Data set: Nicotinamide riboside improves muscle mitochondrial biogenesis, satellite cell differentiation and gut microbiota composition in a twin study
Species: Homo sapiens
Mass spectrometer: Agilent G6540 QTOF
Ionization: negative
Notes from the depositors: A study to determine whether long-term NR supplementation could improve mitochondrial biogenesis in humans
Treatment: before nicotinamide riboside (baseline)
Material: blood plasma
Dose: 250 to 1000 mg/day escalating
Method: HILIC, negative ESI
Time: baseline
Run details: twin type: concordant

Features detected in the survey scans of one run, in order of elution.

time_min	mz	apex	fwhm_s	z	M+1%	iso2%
11.16	259.000	1.1e3	17	-	-	-
11.16	370.996	1.0e3	21	-	-	-
11.16	717.001	1.0e3	32	-	-	-
11.16	640.993	1.0e3	6	-	-	-
11.16	711.008	8.8e2	9	-	-	-
11.16	282.997	8.5e2	8	-	-	-
11.16	674.995	8.4e2	5	-	-	-
11.17	663.001	1.2e3	31	-	-	-
11.17	612.996	1.2e3	20	-	-	-
11.17	686.998	1.2e3	21	-	-	-
11.17	735.001	1.2e3	37	-	-	-
11.17	476.990	1.0e3	20	-	-	-
11.17	858.999	9.4e2	2	-	-	-
11.17	805.005	9.3e2	35	-	-	-
11.17	312.989	8.7e2	4	-	-	-
11.18	346.994	1.3e3	35	-	-	-
11.18	707.001	1.2e3	36	-	-	-
11.18	661.002	1.2e3	33	-	-	-
11.18	857.004	1.1e3	27	-	-	-
11.18	799.005	1.0e3	26	-	-	-
11.18	797.011	9.9e2	10	-	-	-
11.18	873.003	9.8e2	29	-	-	-
11.18	829.004	9.8e2	23	-	-	-
11.19	456.995	1.3e3	24	-	-	-
11.19	605.001	1.3e3	29	-	-	-
11.19	572.997	1.3e3	15	-	-	-
11.19	594.996	1.2e3	28	-	-	-
11.19	625.000	1.2e3	18	-	-	-
11.19	587.004	1.1e3	6	-	-	-
11.19	709.001	1.0e3	17	-	-	-
11.19	757.003	9.9e2	24	-	-	-
11.19	1033.993	9.7e2	26	-	-	-
11.19	721.005	9.6e2	23	-	-	-
11.19	430.998	9.1e2	3	-	-	-
11.19	829.000	9.0e2	11	-	-	-
11.19	248.998	8.7e2	8	-	-	-
11.19	1043.008	8.7e2	12	-	-	-
11.20	619.002	1.3e3	15	-	-	-
11.20	571.002	1.3e3	20	-	-	-
11.20	236.981	1.3e3	7	-	-	-
11.20	610.999	1.2e3	54	-	-	-
11.20	484.996	1.2e3	14	-	-	-
11.20	415.000	1.0e3	4	-	-	-
11.20	740.995	9.6e2	9	-	-	-
11.20	310.992	9.5e2	11	-	-	-
11.20	775.004	8.4e2	22	-	-	-
11.20	971.004	8.3e2	40	-	-	-
11.21	392.992	1.3e3	37	-	-	-
11.21	727.000	1.2e3	25	-	-	-
11.21	693.001	1.2e3	28	-	-	-
11.21	835.005	1.0e3	46	-	-	-
11.21	519.002	1.0e3	6	-	-	-
11.21	796.998	9.8e2	15	-	-	-
11.22	542.997	1.3e3	10	-	-	-
11.22	621.000	1.3e3	10	-	-	-
11.22	694.998	1.2e3	31	-	-	-
11.22	644.990	1.0e3	12	-	-	-
11.22	803.004	1.0e3	31	-	-	-
11.23	274.994	1.3e3	10	-	-	-
11.23	487.001	1.2e3	16	-	-	-
11.23	801.005	1.0e3	28	-	-	-
11.23	761.006	9.9e2	7	-	-	-
11.23	240.992	9.4e2	51	-	-	-
11.23	933.018	8.8e2	3	-	-	-
11.23	993.011	8.4e2	5	-	-	-
11.23	939.005	8.4e2	22	-	-	-
11.24	634.999	1.2e3	59	-	-	-
11.24	560.997	1.2e3	24	-	-	-
11.24	553.005	1.2e3	4	-	-	-
11.24	362.993	1.1e3	8	-	-	-
11.24	790.994	1.1e3	6	-	-	-
11.24	507.001	1.1e3	11	-	-	-
11.24	113.989	9.4e2	57	-	-	-
11.24	380.989	9.4e2	8	-	-	-
11.24	119.036	9.0e2	5	-	-	-
11.25	670.999	1.2e3	19	-	-	-
11.25	412.997	1.1e3	28	-	-	-
11.25	979.013	9.1e2	9	-	-	-
11.25	192.991	8.8e2	24	-	-	-
11.27	606.999	1.2e3	43	-	-	-
11.27	322.994	1.2e3	20	-	-	-
11.27	673.006	1.1e3	10	-	-	-
11.27	731.001	1.1e3	26	-	-	-
11.27	683.002	1.1e3	18	-	-	-
11.27	286.990	1.1e3	37	-	-	-
11.27	843.007	9.5e2	30	-	-	-
11.27	899.006	9.4e2	37	-	-	-
11.27	755.002	9.2e2	37	-	-	-
11.27	773.012	8.8e2	12	-	-	-
11.28	727.004	1.1e3	31	-	-	-
11.28	288.997	8.3e2	6	-	-	-
11.29	505.001	1.3e3	26	-	-	-
11.29	627.005	1.3e3	19	-	-	-
11.29	705.004	1.2e3	15	-	-	-
11.29	256.990	1.0e3	6	-	-	-
11.29	526.993	1.0e3	6	-	-	-
11.29	729.000	9.4e2	10	-	-	-
11.29	973.004	8.7e2	4	-	-	-
11.29	312.992	8.6e2	7	-	-	-
11.30	406.996	1.3e3	4	-	-	-
11.30	394.990	1.3e3	10	-	-	-
11.30	544.994	1.3e3	40	-	-	-
11.30	302.990	1.3e3	46	-	-	-
11.30	298.995	1.2e3	44	-	-	-
11.30	472.999	1.2e3	10	-	-	-
11.30	715.002	1.2e3	46	-	-	-
11.30	666.997	1.1e3	18	-	-	-
11.30	414.994	1.1e3	6	-	-	-
11.30	878.997	1.0e3	7	-	-	-
11.30	304.996	1.0e3	8	-	-	-
11.30	961.014	9.0e2	24	-	-	-
11.31	446.992	1.3e3	34	-	-	-
11.31	384.994	1.3e3	14	-	-	-
11.31	703.001	1.2e3	48	-	-	-
11.31	362.998	1.1e3	21	-	-	-
11.31	817.000	9.9e2	15	-	-	-
11.31	284.996	9.6e2	12	-	-	-
11.31	867.003	9.0e2	15	-	-	-
11.31	247.000	8.6e2	10	-	-	-
11.32	548.998	1.3e3	35	-	-	-
11.32	617.002	1.3e3	9	-	-	-
11.32	747.002	1.1e3	29	-	-	-
11.32	823.001	1.0e3	21	-	-	-
11.33	508.999	1.3e3	4	-	-	-
11.33	659.001	1.3e3	59	-	-	-
11.33	412.993	1.2e3	31	-	-	-
11.33	574.997	1.2e3	42	-	-	-
11.33	673.000	1.2e3	17	-	-	-
11.33	691.008	1.1e3	6	-	-	-
11.33	733.003	1.1e3	17	-	-	-
11.33	588.992	1.1e3	6	-	-	-
11.33	527.003	1.0e3	6	-	-	-
11.34	639.000	1.1e3	43	-	-	-
11.34	803.009	9.6e2	5	-	-	-
11.34	688.993	9.3e2	10	-	-	-
11.34	328.994	9.2e2	8	-	-	-
11.34	692.992	8.3e2	6	-	-	-
11.35	400.989	1.3e3	6	-	-	-
11.35	540.995	1.2e3	20	-	-	-
11.35	384.997	1.2e3	9	-	-	-
11.35	689.001	1.2e3	54	-	-	-
11.35	629.005	1.1e3	12	-	-	-
11.35	881.007	1.0e3	21	-	-	-
11.35	825.005	9.7e2	46	-	-	-
11.35	272.997	9.6e2	37	-	-	-
11.35	883.008	9.3e2	92	-	-	-
11.35	283.000	9.1e2	10	-	-	-
11.36	550.997	1.2e3	23	-	-	-
11.36	721.006	1.1e3	7	-	-	-
11.36	793.005	1.1e3	63	-	-	-
11.36	789.010	8.3e2	6	-	-	-
11.37	368.994	1.2e3	6	-	-	-
11.37	605.003	1.1e3	7	-	-	-
11.37	785.007	1.0e3	13	-	-	-
11.37	254.989	1.0e3	8	-	-	-
11.37	901.004	9.9e2	54	-	-	-
11.37	787.005	9.2e2	25	-	-	-
11.38	380.995	1.1e3	12	-	-	-
11.38	865.007	1.0e3	39	-	-	-
11.38	783.000	9.7e2	15	-	-	-
11.38	837.007	9.6e2	21	-	-	-
11.38	274.990	9.4e2	9	-	-	-
11.38	731.015	8.7e2	9	-	-	-
11.38	746.995	8.4e2	4	-	-	-
11.39	288.993	1.3e3	11	-	-	-
11.39	504.996	1.3e3	10	-	-	-
11.39	684.999	1.2e3	40	-	-	-
11.39	769.004	1.1e3	48	-	-	-
11.39	1013.001	9.8e2	7	-	-	-
11.39	847.009	9.7e2	25	-	-	-
11.39	906.999	8.4e2	18	-	-	-
11.40	640.998	1.3e3	17	-	-	-
11.40	701.005	1.2e3	15	-	-	-
11.40	742.997	1.1e3	4	-	-	-
11.40	777.000	1.0e3	20	-	-	-
11.40	773.003	9.5e2	32	-	-	-
11.40	909.009	9.1e2	25	-	-	-
11.41	390.995	1.3e3	10	-	-	-
11.41	538.997	1.2e3	23	-	-	-
11.41	304.992	9.3e2	8	-	-	-
11.42	506.993	1.2e3	18	-	-	-
11.42	704.999	1.2e3	32	-	-	-
11.42	338.994	1.2e3	10	-	-	-
11.42	753.001	1.0e3	36	-	-	-
11.42	965.016	8.3e2	10	-	-	-
11.43	246.983	1.3e3	30	-	-	-
11.43	498.996	1.3e3	11	-	-	-
11.43	641.005	1.1e3	8	-	-	-
11.43	762.998	1.1e3	10	-	-	-
11.43	774.999	1.0e3	11	-	-	-
11.43	576.993	1.0e3	6	1	41	-
11.43	849.008	9.6e2	20	-	-	-
11.44	518.995	1.3e3	39	-	-	-
11.44	588.998	1.1e3	49	-	-	-
11.44	723.001	1.1e3	12	-	-	-
11.44	821.005	1.1e3	58	-	-	-
11.44	913.007	9.5e2	19	-	-	-
11.44	568.990	8.8e2	4	-	-	-
11.45	436.992	1.2e3	20	-	-	-
11.45	731.001	1.1e3	28	-	-	-
